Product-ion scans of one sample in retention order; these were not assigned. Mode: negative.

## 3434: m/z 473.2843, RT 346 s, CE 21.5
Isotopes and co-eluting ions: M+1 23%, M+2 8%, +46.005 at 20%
115.9189;2
147.0552;6
162.0250;2
163.0325;40
246.9627;4
287.1230;5
445.2890;17
473.2823;100

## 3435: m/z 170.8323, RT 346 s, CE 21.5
59.0121;3
70.8783;5
83.0485;2
109.0644;4
127.0752;26
127.1116;3
170.8323;100

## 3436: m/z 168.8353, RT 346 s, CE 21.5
71.0486;7
83.0490;4
93.9939;5
97.0644;7
123.0801;4
125.0591;5
125.0958;100
141.0906;5
168.8353;95

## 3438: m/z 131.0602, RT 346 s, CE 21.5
59.0123;2
68.9480;2
74.0084;2
76.9145;2
84.9948;2
85.0645;6
87.0436;12
98.9379;3
99.9243;17
113.9248;50
131.0603;100

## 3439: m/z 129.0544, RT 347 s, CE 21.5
53.9830;18
71.0008;100
85.0280;63
99.9244;75
107.0009;21
107.0376;21
129.0544;37

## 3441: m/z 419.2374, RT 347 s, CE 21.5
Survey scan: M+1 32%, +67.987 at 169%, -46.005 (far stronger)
54.6608;14
59.2517;14
63.1328;13
66.9405;14
70.8167;97
74.8387;14
75.2117;14
89.4788;14
102.2766;16
105.4930;14
109.7423;14
172.2702;16
263.4052;14
275.5721;14
277.6929;16
373.2323;100

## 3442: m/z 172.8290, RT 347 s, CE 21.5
52.0258;4
59.0123;12
99.9243;12
100.9321;5
111.0802;82
115.9191;9
116.9273;14
129.0547;6
129.0909;7
161.8306;4
172.8298;100

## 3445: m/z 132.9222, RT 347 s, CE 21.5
100.9322;9
115.9193;100
116.9194;5
132.9222;20

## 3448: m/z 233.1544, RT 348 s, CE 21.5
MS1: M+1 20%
51.9214;1
69.0757;10
69.0799;5
83.0488;1
97.0640;1
159.0655;1
233.1543;100

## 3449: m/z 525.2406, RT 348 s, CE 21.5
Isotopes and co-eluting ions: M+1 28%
68.9943;10
112.9842;100

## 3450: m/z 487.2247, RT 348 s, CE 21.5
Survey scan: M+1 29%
68.9941;8
112.9842;100

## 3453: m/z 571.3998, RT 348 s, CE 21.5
100.9322;23
112.9842;4
115.9192;37
158.9743;100
163.0321;12
165.9777;6
358.3820;4
502.2118;5

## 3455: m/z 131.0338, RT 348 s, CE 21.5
57.0437;4
85.0644;13
87.0435;33
98.9379;12
99.9244;33
113.0238;5
113.9249;100
131.0340;16

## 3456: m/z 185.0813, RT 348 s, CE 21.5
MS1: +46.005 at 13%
72.0099;7
117.9283;9
123.0804;14
125.0959;25
127.8890;8
138.8901;13
140.8990;40
141.0908;100
156.8938;65
185.0809;80

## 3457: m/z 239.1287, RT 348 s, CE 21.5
116.9142;5
154.0628;12
174.8136;5
195.1384;100
204.8440;5
223.0284;16
239.1280;30

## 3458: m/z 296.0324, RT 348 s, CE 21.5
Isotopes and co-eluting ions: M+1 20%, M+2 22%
52.9935;2
277.2172;2
278.2210;2
288.2408;2
296.0323;100

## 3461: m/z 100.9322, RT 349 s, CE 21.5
99.9244;28
100.9024;1
100.9246;28
100.9322;100
100.9652;1

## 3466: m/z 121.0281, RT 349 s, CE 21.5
94.0285;4
109.9821;2
121.0282;100

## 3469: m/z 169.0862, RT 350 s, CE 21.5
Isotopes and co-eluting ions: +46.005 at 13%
69.0628;50
69.0671;43
71.0487;6
123.0801;4
125.0594;8
125.0959;100
169.0861;43

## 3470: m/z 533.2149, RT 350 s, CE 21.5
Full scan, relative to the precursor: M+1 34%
100.9321;12
115.9195;26
158.9746;60
163.0326;100
336.3006;5
516.3231;4

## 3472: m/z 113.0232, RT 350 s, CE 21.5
68.9943;100

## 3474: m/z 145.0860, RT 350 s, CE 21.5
99.9245;8
100.9322;78
101.9323;8
115.9194;100
116.9195;9
116.9272;5

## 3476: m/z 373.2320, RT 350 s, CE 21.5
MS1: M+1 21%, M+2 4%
147.0552;5
162.0244;5
163.0325;40
345.2370;23
373.2319;100

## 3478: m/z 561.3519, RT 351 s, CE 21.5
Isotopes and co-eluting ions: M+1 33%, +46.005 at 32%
163.0325;100
561.3531;10

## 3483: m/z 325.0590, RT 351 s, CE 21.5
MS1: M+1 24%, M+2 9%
71.9796;1
162.0244;24
163.0325;13
209.9649;2
279.2324;7
307.2206;1
325.0589;100

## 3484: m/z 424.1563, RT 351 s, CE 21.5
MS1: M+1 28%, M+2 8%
83.0155;6
99.9244;78
100.9325;15
115.9193;41
144.9222;37
167.9629;6
379.1583;100

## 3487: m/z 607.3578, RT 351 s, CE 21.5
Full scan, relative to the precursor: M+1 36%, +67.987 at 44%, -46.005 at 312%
80.0535;11
116.9487;9
142.1765;11
145.8802;10
163.0325;100
237.2043;11
364.8140;12
561.3505;30

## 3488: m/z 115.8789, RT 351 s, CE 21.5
71.0369;7
99.9243;100

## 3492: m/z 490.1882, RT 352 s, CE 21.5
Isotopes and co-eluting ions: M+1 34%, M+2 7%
163.1127;1
314.0674;1
490.1881;100

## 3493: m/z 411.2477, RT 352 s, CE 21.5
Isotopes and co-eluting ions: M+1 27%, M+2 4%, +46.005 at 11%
147.0554;6
162.0243;4
163.0325;44
383.2529;25
411.2477;100

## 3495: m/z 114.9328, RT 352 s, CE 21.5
68.9942;12
71.0487;4
97.9301;10
99.9243;84
114.9327;100

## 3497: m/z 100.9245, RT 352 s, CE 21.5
99.9243;32
100.9246;33
100.9321;100
100.9661;1

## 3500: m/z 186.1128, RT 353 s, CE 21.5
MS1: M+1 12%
91.0204;3
99.9243;4
125.0959;60
139.8882;3
142.8968;8
143.0702;3
158.8921;12
169.0855;3
178.1422;2
186.1127;100

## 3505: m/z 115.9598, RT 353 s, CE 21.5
70.4642;13
99.9244;100
115.9610;6

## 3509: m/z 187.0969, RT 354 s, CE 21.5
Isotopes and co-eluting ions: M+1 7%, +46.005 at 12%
99.9245;3
113.9246;3
125.0959;45
126.0999;3
142.8975;7
143.8979;6
158.8918;9
159.8930;10
187.0969;100

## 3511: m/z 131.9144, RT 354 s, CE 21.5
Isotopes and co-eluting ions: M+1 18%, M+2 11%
99.9244;7
100.9321;5
115.9194;100

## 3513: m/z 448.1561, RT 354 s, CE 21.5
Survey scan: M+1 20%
99.9243;80
100.9324;17
115.9195;26
129.0319;6
144.9224;44
193.9020;5
210.1037;6
226.8461;6
318.0255;7
403.1581;100

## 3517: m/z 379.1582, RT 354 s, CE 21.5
99.9243;7
115.9192;3
116.9275;10
361.1475;2
375.1252;2
379.1583;100

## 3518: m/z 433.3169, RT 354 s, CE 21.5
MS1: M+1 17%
60.5255;14
62.6917;13
63.5040;15
70.4135;100
161.4220;15
328.0077;16

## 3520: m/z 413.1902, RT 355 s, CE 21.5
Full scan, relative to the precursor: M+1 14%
57.9818;4
69.0871;80
69.0913;19
100.9244;5
112.9837;5
130.0524;7
134.1802;5
144.9218;6
146.0471;9
163.0328;5
165.0280;5
194.0149;100
297.8000;4
330.9512;5
339.0586;4
368.1600;18
385.2495;6
401.0753;5

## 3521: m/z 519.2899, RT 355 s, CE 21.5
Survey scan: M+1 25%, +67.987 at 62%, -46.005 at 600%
69.9158;100
69.9201;37
163.0328;21
244.7958;14
248.1746;17
473.2837;47

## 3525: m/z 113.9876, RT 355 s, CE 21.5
68.9942;100
69.9976;82
97.9298;39
113.9876;16

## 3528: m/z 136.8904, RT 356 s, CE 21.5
93.0332;29
101.9570;2
122.0285;2
136.8905;100

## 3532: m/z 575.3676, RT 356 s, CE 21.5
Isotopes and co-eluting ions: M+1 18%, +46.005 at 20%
163.0325;100
575.3649;6

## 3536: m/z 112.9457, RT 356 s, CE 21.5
68.9942;100

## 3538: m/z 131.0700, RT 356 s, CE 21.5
85.0644;10
87.0438;27
99.9245;44
107.1192;5
113.9249;100

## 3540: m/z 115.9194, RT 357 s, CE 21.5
70.9148;1
99.9243;11
115.9193;100

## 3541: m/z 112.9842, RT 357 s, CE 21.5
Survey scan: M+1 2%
68.9942;100
112.9843;9

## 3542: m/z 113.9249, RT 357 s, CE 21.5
68.9943;31
69.9976;27
97.9298;12
113.9249;100

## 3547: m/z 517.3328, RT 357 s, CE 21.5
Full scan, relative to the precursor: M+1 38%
142.1467;1
163.0330;1
176.0559;1
234.8017;1
341.2106;1
361.2390;5
517.3326;100

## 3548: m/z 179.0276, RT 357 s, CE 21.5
59.0124;5
71.0036;16
90.9965;4
113.1433;3
115.9191;6
134.8740;21
134.9865;41
146.0472;13
148.1894;3
150.9527;8
162.0245;8
162.8885;3
179.0276;100

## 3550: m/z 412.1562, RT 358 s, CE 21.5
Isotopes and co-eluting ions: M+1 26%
71.0702;59
99.9244;54
115.9195;30
144.9222;31
163.0325;19
261.7978;12
279.9645;11
295.8758;11
306.8686;12
367.1583;100
384.2544;19

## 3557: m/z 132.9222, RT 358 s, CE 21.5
100.9321;8
115.9194;100
116.9196;5
132.9222;19

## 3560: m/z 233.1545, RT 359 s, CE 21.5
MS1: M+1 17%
83.0487;1
97.0646;1
98.0688;1
122.0438;1
159.0651;2
188.9411;1
218.8306;1
233.1543;100

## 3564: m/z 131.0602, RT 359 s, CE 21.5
69.0123;73
85.0645;12
87.0437;14
99.9243;20
113.0236;4
113.9248;60
131.0603;100

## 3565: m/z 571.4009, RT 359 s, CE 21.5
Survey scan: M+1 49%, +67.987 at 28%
112.9839;32
163.0325;100
185.8835;22

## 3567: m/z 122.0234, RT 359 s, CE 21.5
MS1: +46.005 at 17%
94.0283;29
95.0123;9
122.0232;100

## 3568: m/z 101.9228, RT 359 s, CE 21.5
99.9244;100
101.9226;43

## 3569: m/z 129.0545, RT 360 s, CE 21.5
71.0628;24
84.9370;23
84.9835;37
85.0281;100
99.9245;80
117.9528;23
129.0544;29

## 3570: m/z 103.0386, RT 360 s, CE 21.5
50.9804;14
57.0331;100
99.9240;16
100.9244;92
103.0385;52

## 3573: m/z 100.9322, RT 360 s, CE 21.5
99.9244;29
100.8977;1
100.9030;1
100.9246;30
100.9321;100

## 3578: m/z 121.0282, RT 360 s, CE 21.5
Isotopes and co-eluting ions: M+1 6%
70.9936;2
77.8730;2
94.0283;2
96.8829;2
121.0282;100

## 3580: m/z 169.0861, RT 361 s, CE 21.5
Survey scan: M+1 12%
71.0486;8
97.0642;5
125.0595;8
125.0958;100
137.9604;5
169.0864;43

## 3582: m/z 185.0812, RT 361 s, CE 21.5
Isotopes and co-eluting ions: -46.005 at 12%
97.0639;12
99.9239;8
123.0799;9
125.0956;20
140.8667;15
140.8987;48
141.0907;100
156.8938;69
185.0810;71

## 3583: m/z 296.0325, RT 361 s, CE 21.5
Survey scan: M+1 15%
265.2725;3
277.2176;5
296.0323;100

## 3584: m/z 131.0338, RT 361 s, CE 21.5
85.0646;14
87.0437;25
99.9244;38
113.0228;6
113.9249;100
131.0335;11

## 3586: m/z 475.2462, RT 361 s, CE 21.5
163.0325;100

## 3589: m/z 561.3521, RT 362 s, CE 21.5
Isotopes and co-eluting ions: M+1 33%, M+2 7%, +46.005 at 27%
163.0325;100
561.3524;9

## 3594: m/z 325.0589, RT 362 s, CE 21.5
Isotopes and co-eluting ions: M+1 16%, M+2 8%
162.0246;32
163.0325;16
279.2329;3
307.2201;1
309.9554;1
325.0587;100

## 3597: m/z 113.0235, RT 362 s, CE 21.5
68.9942;100

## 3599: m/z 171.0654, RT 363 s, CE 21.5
68.9273;7
99.0805;8
109.0647;13
111.0804;8
127.0753;100
127.1113;17
171.0658;53

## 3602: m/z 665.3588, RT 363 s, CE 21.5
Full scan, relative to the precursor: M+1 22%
64.9106;1
73.9306;6
90.8941;1
115.9191;3
158.9741;7
163.0321;3
465.1790;5
665.3579;100

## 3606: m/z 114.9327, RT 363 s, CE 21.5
68.9942;15
97.9299;10
99.9243;88
114.9327;100

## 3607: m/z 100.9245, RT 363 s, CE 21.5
99.9243;35
100.9025;1
100.9246;35
100.9321;100
100.9651;1

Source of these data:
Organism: Solanum lycopersicum
Acquired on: Thermo Q Exactive Plus Orbitrap
Extract: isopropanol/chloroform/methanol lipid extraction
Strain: Moneymaker
Method: C30 reversed phase, negative mode
Treatment: control (no waterlogging)
Material: roots
Run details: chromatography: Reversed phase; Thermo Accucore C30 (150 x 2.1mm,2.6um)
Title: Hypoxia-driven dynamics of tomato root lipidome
